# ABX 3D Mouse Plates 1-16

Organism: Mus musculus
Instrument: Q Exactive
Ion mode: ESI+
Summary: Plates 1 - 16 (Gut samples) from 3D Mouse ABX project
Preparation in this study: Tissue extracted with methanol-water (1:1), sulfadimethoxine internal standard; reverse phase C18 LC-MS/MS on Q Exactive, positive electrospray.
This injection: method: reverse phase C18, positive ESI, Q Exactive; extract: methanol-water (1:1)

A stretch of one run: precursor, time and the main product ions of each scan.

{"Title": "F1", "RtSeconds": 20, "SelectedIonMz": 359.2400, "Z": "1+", "mz_values": [60.0561, 70.0654, 72.0811, 84.0446, 84.0809, 86.0965, 102.0552, 110.0713, 112.0869, 115.0868, 116.0707, 129.1023, 130.0864, 147.1129, 157.1337, 158.0927, 175.1191, 185.1291, 185.1649, 200.1391, 213.1600, 244.1656, 260.1967, 324.2016], "intensity_values": [9, 30, 39, 5, 37, 100, 4, 4, 6, 5, 14, 38, 40, 76, 24, 13, 52, 6, 38, 6, 10, 5, 11, 4]}

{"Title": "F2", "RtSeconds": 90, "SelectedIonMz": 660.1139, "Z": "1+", "mz_values": [238.0381, 246.0074, 256.0488, 264.0180, 265.0208, 282.0284, 283.0327, 453.0609, 454.0634, 471.0707], "intensity_values": [8, 6, 7, 83, 5, 100, 7, 95, 10, 6]}

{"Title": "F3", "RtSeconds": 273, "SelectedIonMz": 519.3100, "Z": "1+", "mz_values": [86.0963, 148.0036, 447.2932, 448.2945, 519.3124], "intensity_values": [3, 4, 81, 7, 100]}

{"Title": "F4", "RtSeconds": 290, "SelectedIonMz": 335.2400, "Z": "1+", "mz_values": [59.9652, 60.9978, 81.0700, 95.0855, 98.9864, 105.0698, 107.0855, 109.1011, 119.0857, 123.0805, 133.1013, 145.1028, 147.1183, 157.1013, 159.1172, 174.9912, 187.1127, 189.0054, 197.1316, 211.1480, 223.1467, 227.1426, 252.8119, 277.1943, 317.1792, 317.2267, 335.2360], "intensity_values": [4, 4, 16, 8, 5, 8, 4, 6, 7, 5, 6, 4, 5, 8, 8, 8, 6, 7, 6, 7, 5, 7, 6, 7, 7, 8, 100]}

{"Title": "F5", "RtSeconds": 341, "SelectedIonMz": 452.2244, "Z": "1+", "mz_values": [307.1140, 311.2582, 333.1307, 335.1460, 409.1842, 411.1988, 412.2021, 429.2094, 430.2135, 452.2284], "intensity_values": [9, 30, 8, 21, 6, 54, 6, 100, 10, 7]}

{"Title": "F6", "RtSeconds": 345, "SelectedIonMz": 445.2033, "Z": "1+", "mz_values": [81.0699, 210.9933, 269.8377, 350.8090, 357.0405, 371.1661, 389.1763, 407.1708, 423.1624, 425.1781, 426.1874, 427.1956, 443.1866, 445.2042], "intensity_values": [1, 2, 2, 2, 2, 2, 6, 2, 2, 34, 2, 10, 7, 100]}

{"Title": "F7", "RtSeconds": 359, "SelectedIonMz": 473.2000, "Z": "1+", "mz_values": [154.9414, 166.1348, 172.9527, 210.9673, 228.9791, 295.0650, 315.2679, 319.1966, 337.2054, 399.1656, 455.1862, 473.1990], "intensity_values": [12, 7, 32, 7, 25, 5, 7, 9, 25, 6, 26, 100]}

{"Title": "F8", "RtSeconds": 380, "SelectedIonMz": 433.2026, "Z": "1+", "mz_values": [106.0501, 136.9314, 145.0610, 154.9418, 172.9525, 190.9628, 198.9672, 210.9682, 228.9783, 415.1909, 433.2036], "intensity_values": [3, 6, 12, 37, 85, 31, 4, 12, 6, 5, 100]}

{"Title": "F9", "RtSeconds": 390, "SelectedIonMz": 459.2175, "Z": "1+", "mz_values": [136.9308, 154.9416, 172.9526, 190.9630, 210.9676, 228.9788, 417.2387, 441.2070, 459.2177], "intensity_values": [9, 30, 90, 30, 11, 8, 8, 30, 100]}

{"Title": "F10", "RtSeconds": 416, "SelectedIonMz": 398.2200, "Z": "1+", "mz_values": [131.0000, 142.9998, 157.0164, 170.9948, 173.0114, 174.9905, 175.0040, 177.0059, 185.0112, 189.0061, 191.0024, 195.0673, 199.0263, 203.0215, 213.0422, 215.0569, 217.0537, 271.0847, 272.0888, 273.0793, 289.0933, 299.1159, 337.1679, 338.1873, 339.1855, 356.1969, 373.1888, 375.1854], "intensity_values": [21, 8, 8, 11, 8, 46, 7, 11, 40, 100, 7, 9, 21, 40, 22, 38, 26, 63, 8, 21, 7, 39, 10, 38, 29, 24, 9, 29]}

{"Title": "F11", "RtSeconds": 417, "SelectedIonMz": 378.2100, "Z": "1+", "mz_values": [92.0288, 123.0440, 179.0516, 313.1242, 333.1504, 335.1671, 336.1813, 337.1821, 338.1858, 353.1811, 355.1937, 378.2083], "intensity_values": [4, 13, 5, 4, 15, 58, 4, 100, 8, 5, 62, 20]}

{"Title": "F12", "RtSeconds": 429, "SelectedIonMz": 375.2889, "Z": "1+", "mz_values": [50.9750, 53.9692, 86.0964, 123.0439, 199.8871, 231.2177, 279.7930, 375.2924], "intensity_values": [5, 5, 22, 100, 6, 6, 7, 12]}

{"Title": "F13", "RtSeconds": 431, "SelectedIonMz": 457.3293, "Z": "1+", "mz_values": [115.0364, 165.0912, 321.2766, 322.2812, 457.3281], "intensity_values": [7, 2, 46, 15, 100]}

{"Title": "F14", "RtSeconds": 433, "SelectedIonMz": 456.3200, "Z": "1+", "mz_values": [115.0367, 321.2766, 322.2802, 363.2871, 456.3233], "intensity_values": [27, 43, 5, 2, 100]}

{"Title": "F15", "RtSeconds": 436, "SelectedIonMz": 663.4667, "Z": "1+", "mz_values": [59.0497, 70.9209, 86.0966, 337.2723, 517.2582, 644.5081, 663.4669], "intensity_values": [4, 4, 5, 15, 5, 5, 100]}

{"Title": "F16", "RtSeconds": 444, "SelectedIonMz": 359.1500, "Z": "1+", "mz_values": [131.0002, 140.9846, 143.0002, 155.0005, 157.0160, 167.0006, 169.0160, 174.9902, 177.0216, 181.0160, 185.0111, 189.0059, 199.0263, 201.0057, 203.0217, 205.0155, 209.0109, 211.0264, 215.0212, 217.0533, 223.0277, 231.0683, 233.0828, 251.0579, 263.0562, 303.0889, 317.1784, 359.1523], "intensity_values": [29, 31, 22, 22, 20, 13, 26, 46, 12, 7, 46, 61, 25, 23, 42, 13, 7, 12, 19, 13, 23, 13, 8, 7, 7, 12, 25, 100]}

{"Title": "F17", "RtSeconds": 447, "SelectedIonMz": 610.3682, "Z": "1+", "mz_values": [55.9349, 72.9372, 79.0544, 90.9478, 93.0699, 129.9710, 151.9770, 165.9709, 179.9867, 183.0123, 183.9819, 185.9972, 196.0182, 243.0662, 264.0813, 276.0819, 284.1233, 289.0877, 301.0889, 303.1048, 315.1039, 326.0965, 328.1127, 330.1288, 332.1433, 333.1499, 386.7777], "intensity_values": [26, 7, 25, 18, 4, 6, 16, 6, 5, 5, 9, 5, 5, 4, 7, 6, 6, 8, 9, 5, 6, 6, 23, 44, 100, 17, 5]}

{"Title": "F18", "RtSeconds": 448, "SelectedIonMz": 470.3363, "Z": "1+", "mz_values": [90.9767, 98.9842, 155.0105, 186.9677, 213.0893, 321.2766, 322.2786, 437.2071, 470.3371], "intensity_values": [4, 9, 16, 3, 2, 52, 3, 6, 100]}

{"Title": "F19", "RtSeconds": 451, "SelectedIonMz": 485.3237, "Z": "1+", "mz_values": [187.0368, 255.2985, 321.2770, 322.2789, 386.1111, 485.3203], "intensity_values": [95, 6, 100, 5, 5, 70]}

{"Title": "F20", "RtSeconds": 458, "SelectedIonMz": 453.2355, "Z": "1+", "mz_values": [62.9822, 124.9378, 156.9641, 196.9952, 421.2094, 422.2129, 453.2357], "intensity_values": [44, 29, 35, 7, 70, 7, 100]}

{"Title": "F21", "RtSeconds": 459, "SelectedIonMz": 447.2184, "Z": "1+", "mz_values": [90.9767, 98.9842, 134.9818, 136.0760, 155.0106, 168.9570, 182.0806, 183.0419, 184.0735, 186.9681, 204.9786, 299.2339, 313.2737, 433.2034], "intensity_values": [23, 32, 7, 5, 83, 10, 5, 100, 6, 51, 21, 5, 5, 9]}

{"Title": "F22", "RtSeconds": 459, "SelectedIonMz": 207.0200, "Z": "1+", "mz_values": [115.9642, 116.9723, 133.9747, 156.9907, 165.9911, 184.0018], "intensity_values": [100, 6, 40, 6, 6, 11]}

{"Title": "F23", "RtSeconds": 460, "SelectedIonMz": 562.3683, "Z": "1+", "mz_values": [55.9349, 59.0496, 71.9296, 72.9375, 90.9476, 113.9760, 129.9712, 131.9868, 133.9663, 147.9818, 151.9768, 155.9869, 165.9718, 183.9822, 185.9977, 228.0443, 238.0653, 242.0594, 251.0729, 252.0807, 255.0667, 256.0758, 269.0837, 270.0903, 306.1276, 308.1433, 309.1468, 340.1339], "intensity_values": [39, 7, 9, 29, 29, 7, 16, 8, 15, 6, 29, 6, 6, 8, 7, 9, 23, 9, 24, 30, 7, 29, 26, 17, 39, 100, 9, 7]}

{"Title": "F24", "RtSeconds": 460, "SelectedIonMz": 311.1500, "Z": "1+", "mz_values": [131.0002, 143.0002, 145.0156, 153.0210, 157.0160, 167.0368, 169.0157, 170.9954, 171.0309, 174.9902, 181.0528, 185.0109, 189.0057, 195.0681, 199.0263, 203.0213, 209.0841, 213.0427, 217.0372, 269.1045, 293.2265, 309.1364, 311.1521], "intensity_values": [28, 17, 6, 6, 13, 12, 6, 20, 10, 43, 7, 45, 100, 9, 20, 45, 7, 8, 6, 5, 12, 11, 5]}

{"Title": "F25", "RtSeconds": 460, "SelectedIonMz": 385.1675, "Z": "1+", "mz_values": [131.0003, 140.9846, 143.0002, 155.0001, 157.0161, 167.0001, 169.0162, 170.9953, 174.9903, 177.0209, 181.0167, 183.0313, 185.0111, 186.9904, 189.0059, 190.9990, 197.0102, 199.0261, 201.0055, 203.0212, 205.0147, 207.0314, 209.0106, 211.0266, 215.0211, 223.0264, 237.0421, 385.1677], "intensity_values": [18, 25, 22, 24, 14, 16, 30, 18, 44, 14, 14, 15, 22, 15, 100, 14, 15, 12, 13, 21, 18, 15, 22, 27, 24, 20, 14, 90]}

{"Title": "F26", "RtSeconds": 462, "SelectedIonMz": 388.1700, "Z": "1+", "mz_values": [132.9957, 142.9802, 144.9958, 156.9957, 159.0117, 168.9950, 171.0117, 172.9904, 176.9857, 183.0116, 185.0269, 187.0069, 188.9854, 191.0011, 192.0035, 192.9966, 197.0273, 199.0065, 203.0006, 205.0169, 207.0100, 211.0066, 213.0215, 217.0161, 225.0212, 231.0489, 239.0380, 388.1657], "intensity_values": [16, 26, 13, 23, 11, 17, 27, 18, 38, 11, 10, 18, 11, 100, 13, 18, 10, 11, 11, 19, 17, 16, 24, 18, 17, 10, 10, 28]}

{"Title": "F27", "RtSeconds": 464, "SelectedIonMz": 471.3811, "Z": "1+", "mz_values": [74.0643, 84.0180, 97.9565, 131.8319, 263.2258, 321.2762, 363.3242, 415.3201, 426.3408], "intensity_values": [22, 21, 20, 22, 24, 100, 27, 24, 32]}

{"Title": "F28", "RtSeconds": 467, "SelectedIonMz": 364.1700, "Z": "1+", "mz_values": [132.9956, 142.9801, 144.9957, 156.9960, 159.0113, 168.9952, 171.0113, 176.9853, 183.0111, 184.9909, 185.0265, 187.0063, 191.0011, 193.0323, 201.0217, 203.0011, 205.0166, 211.0066, 213.0215, 225.0217, 227.0374, 229.0164, 231.0324, 232.0337, 243.0329, 265.0529, 267.0697, 364.1654], "intensity_values": [51, 48, 28, 38, 54, 38, 49, 60, 23, 23, 32, 56, 100, 22, 21, 33, 40, 28, 47, 49, 39, 22, 93, 21, 21, 24, 24, 35]}

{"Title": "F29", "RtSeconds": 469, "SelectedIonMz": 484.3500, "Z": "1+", "mz_values": [321.2767, 322.2794, 484.3520], "intensity_values": [46, 5, 100]}

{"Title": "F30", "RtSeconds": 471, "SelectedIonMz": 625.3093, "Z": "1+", "mz_values": [124.9380, 269.0161, 331.1723, 345.1512, 347.1673, 377.1413, 379.1566, 463.2199, 464.2252, 625.3095], "intensity_values": [5, 100, 13, 8, 10, 8, 7, 54, 6, 15]}

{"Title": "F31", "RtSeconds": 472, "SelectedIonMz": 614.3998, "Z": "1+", "mz_values": [55.9349, 90.9478, 151.9771, 165.9718, 238.0653, 255.0682, 264.0796, 275.0730, 277.0889, 278.0956, 289.0894, 295.0995, 332.1433, 334.1590, 335.1633], "intensity_values": [9, 7, 6, 5, 4, 5, 4, 13, 13, 13, 5, 8, 14, 100, 13]}

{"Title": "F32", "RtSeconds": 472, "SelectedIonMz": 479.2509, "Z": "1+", "mz_values": [62.9822, 124.9376, 156.9640, 196.9953, 315.2293, 447.2250, 448.2283, 479.2515], "intensity_values": [46, 30, 44, 8, 8, 70, 6, 100]}

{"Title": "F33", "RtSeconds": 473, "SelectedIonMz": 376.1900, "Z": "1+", "mz_values": [331.1356, 333.1519, 334.1614, 335.1668, 336.1700], "intensity_values": [6, 17, 12, 100, 9]}

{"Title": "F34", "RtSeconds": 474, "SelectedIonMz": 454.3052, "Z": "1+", "mz_values": [62.9822, 95.0853, 124.9377, 156.9639, 158.0340, 160.0498, 165.0910, 196.9952, 199.0722, 249.1820, 319.2609, 320.2647, 421.2101, 422.2130, 423.2221, 454.3047], "intensity_values": [19, 1, 8, 18, 11, 1, 7, 2, 1, 1, 20, 1, 17, 10, 6, 100]}

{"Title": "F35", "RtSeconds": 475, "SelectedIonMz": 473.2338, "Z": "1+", "mz_values": [55.0552, 90.9767, 95.0860, 134.9821, 155.0109, 168.9572, 183.0416, 186.9681, 204.9783, 325.2127, 368.4228, 441.2108, 444.0397, 459.2209, 473.2360], "intensity_values": [5, 28, 6, 6, 12, 24, 11, 100, 43, 6, 6, 9, 6, 11, 24]}

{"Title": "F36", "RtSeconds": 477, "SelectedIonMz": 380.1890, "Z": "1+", "mz_values": [98.9846, 132.9957, 169.0163, 169.0307, 171.0116, 172.9906, 174.9906, 176.9855, 183.0479, 185.0114, 185.0269, 187.0063, 189.0060, 191.0010, 197.0635, 201.0224, 203.0011, 203.0188, 205.0164, 211.0064, 213.0226, 227.0379, 231.0319, 241.0532, 337.1459, 338.1703, 339.1635, 340.1682], "intensity_values": [5, 5, 5, 8, 9, 11, 8, 28, 10, 6, 8, 29, 21, 75, 7, 11, 8, 8, 36, 7, 10, 20, 10, 19, 34, 39, 100, 5]}

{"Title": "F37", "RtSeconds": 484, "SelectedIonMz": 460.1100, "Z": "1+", "mz_values": [134.9820, 165.0913, 267.0051, 365.3037, 366.3075, 419.1181, 422.3840, 452.0761], "intensity_values": [77, 66, 46, 72, 57, 100, 50, 55]}

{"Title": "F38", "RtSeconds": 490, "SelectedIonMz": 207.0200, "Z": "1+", "mz_values": [115.9642, 116.9723, 133.9748, 156.9908, 165.9911, 184.0017], "intensity_values": [100, 6, 39, 6, 6, 11]}

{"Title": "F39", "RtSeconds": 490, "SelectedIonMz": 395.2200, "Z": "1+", "mz_values": [116.9720, 116.9846, 131.0004, 143.0003, 145.0161, 157.0161, 158.9952, 167.0367, 169.0526, 170.9945, 171.0314, 173.0109, 174.9902, 177.0058, 181.0529, 185.0107, 187.0266, 189.0058, 191.0215, 195.0682, 199.0265, 203.0212, 209.0833, 213.0423, 313.1673, 331.1781, 349.1889, 367.2001], "intensity_values": [42, 30, 23, 13, 29, 17, 33, 12, 9, 13, 9, 63, 86, 56, 21, 24, 29, 93, 24, 20, 19, 28, 17, 11, 35, 100, 67, 16]}

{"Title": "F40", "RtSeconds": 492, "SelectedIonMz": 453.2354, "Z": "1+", "mz_values": [62.9822, 87.9913, 124.9379, 156.9059, 156.9638, 196.9957, 288.2381, 348.2746, 421.2088, 453.2365], "intensity_values": [40, 3, 21, 3, 40, 8, 4, 4, 62, 100]}

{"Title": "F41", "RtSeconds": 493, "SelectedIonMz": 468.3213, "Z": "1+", "mz_values": [61.9378, 62.9820, 65.9537, 172.0496, 173.0577, 184.0737, 213.0892, 319.2615, 320.2662, 393.2990, 468.3213], "intensity_values": [1, 1, 1, 7, 2, 17, 4, 18, 1, 1, 100]}

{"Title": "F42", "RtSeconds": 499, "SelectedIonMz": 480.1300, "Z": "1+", "mz_values": [57.9352, 62.9821, 74.9377, 124.9377, 129.9921, 140.9846, 153.9922, 156.9639, 169.0157, 194.8891, 266.9250, 280.9410, 298.9528, 302.9472, 310.9514, 312.9674, 336.9686, 346.9884, 361.0029, 379.0169, 417.0676, 431.0457, 435.0783, 438.1120, 447.2256, 448.2276, 449.0575, 453.0882], "intensity_values": [33, 86, 12, 34, 13, 23, 41, 54, 12, 13, 23, 24, 18, 31, 12, 12, 14, 11, 23, 12, 37, 23, 34, 13, 100, 23, 40, 12]}

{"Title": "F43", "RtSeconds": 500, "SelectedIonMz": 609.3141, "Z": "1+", "mz_values": [124.9380, 269.0162, 447.2246, 609.3148], "intensity_values": [5, 100, 50, 13]}

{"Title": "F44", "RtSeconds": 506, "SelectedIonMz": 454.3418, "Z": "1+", "mz_values": [172.0496, 213.0890, 305.2812, 306.2854, 454.3419], "intensity_values": [17, 3, 12, 1, 100]}

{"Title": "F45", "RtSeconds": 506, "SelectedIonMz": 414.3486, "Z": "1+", "mz_values": [69.0701, 95.0856, 150.0678, 151.0755, 152.0809, 165.0913, 177.0911, 189.0912, 191.1067, 205.1225, 414.3494], "intensity_values": [5, 4, 19, 100, 6, 12, 9, 6, 28, 10, 51]}

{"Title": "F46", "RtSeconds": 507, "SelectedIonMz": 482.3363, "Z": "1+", "mz_values": [59.0494, 61.0189, 75.0204, 77.8777, 186.0653, 187.0724, 187.8145, 189.9929, 290.9269, 319.2607, 321.9008, 482.3363], "intensity_values": [2, 1, 2, 2, 7, 2, 2, 2, 2, 18, 2, 100]}

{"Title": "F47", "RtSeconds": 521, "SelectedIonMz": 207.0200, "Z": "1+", "mz_values": [115.9641, 116.9722, 133.9747, 156.9907, 165.9910, 184.0016], "intensity_values": [100, 6, 38, 6, 7, 11]}

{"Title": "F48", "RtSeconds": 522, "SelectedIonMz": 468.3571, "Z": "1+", "mz_values": [69.0631, 149.8973, 184.0738, 186.0509, 186.0648, 187.0365, 305.2821, 314.0711, 468.3577], "intensity_values": [1, 1, 12, 1, 10, 6, 11, 1, 100]}

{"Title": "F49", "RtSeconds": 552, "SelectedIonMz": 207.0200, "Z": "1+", "mz_values": [115.9641, 116.9721, 133.9747, 156.9908, 165.9911, 184.0016], "intensity_values": [100, 6, 42, 6, 6, 11]}

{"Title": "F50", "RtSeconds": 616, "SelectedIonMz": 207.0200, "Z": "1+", "mz_values": [115.9641, 116.9722, 133.9747, 156.9906, 165.9912, 184.0018], "intensity_values": [100, 6, 39, 6, 7, 11]}

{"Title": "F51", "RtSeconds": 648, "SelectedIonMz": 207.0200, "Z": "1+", "mz_values": [115.9642, 133.9748, 156.9908, 165.9911, 184.0017], "intensity_values": [100, 44, 6, 7, 13]}

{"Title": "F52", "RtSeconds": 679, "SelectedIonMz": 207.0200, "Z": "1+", "mz_values": [115.9642, 133.9749, 165.9915, 184.0020], "intensity_values": [100, 45, 4, 11]}

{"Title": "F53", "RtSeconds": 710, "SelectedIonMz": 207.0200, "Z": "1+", "mz_values": [115.9641, 116.9721, 133.9746, 156.9907, 165.9910, 184.0016], "intensity_values": [100, 6, 35, 5, 6, 10]}

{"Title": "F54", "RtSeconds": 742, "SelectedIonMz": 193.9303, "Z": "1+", "mz_values": [58.0656, 113.9639, 135.0443, 164.9845, 170.9142, 170.9735, 188.9247, 193.9302], "intensity_values": [15, 5, 52, 9, 31, 8, 100, 59]}
